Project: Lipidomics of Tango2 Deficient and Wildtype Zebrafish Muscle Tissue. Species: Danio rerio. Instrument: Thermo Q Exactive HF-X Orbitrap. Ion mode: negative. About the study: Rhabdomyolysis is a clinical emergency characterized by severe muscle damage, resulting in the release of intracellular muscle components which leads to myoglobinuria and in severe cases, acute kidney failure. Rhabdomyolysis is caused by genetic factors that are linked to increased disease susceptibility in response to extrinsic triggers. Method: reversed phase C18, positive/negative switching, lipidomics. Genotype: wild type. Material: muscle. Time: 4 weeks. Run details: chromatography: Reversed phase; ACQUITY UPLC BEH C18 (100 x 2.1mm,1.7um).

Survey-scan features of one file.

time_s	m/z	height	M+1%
733	937.676	1.7e6	-
733	909.711	1.1e6	-
733	1310.126	1.0e6	100
733	782.607	7.5e5	-
733	840.575	6.8e5	-
733	793.561	4.5e5	-
733	787.535	3.9e5	-
733	471.025	3.4e5	-
733	856.569	3.0e5	-
734	846.647	2.3e6	-
734	746.573	1.9e6	46
734	939.693	1.8e6	-
734	806.611	1.4e6	58
734	622.580	1.3e6	45
734	666.602	9.9e5	47
734	863.809	8.5e5	54
734	717.603	7.5e5	-
734	817.769	6.2e5	-
734	922.665	4.1e5	-
734	723.581	3.6e5	-
734	858.530	3.4e5	-
735	690.580	2.2e6	53
735	1145.808	2.1e6	53
735	838.682	1.9e6	69
735	832.613	1.1e6	-
735	864.577	6.1e5	-
735	919.835	4.9e5	-
735	751.613	3.7e5	-
735	591.573	3.7e5	-
735	811.534	3.6e5	-
735	848.783	3.4e5	-
735	850.798	2.7e5	-
735	663.633	2.7e5	-
735	257.819	2.5e5	-
737	840.652	1.1e6	64
737	895.694	9.7e5	-
737	716.622	9.3e5	-
737	906.683	5.8e5	-
737	891.647	4.7e5	-
737	800.547	4.0e5	-
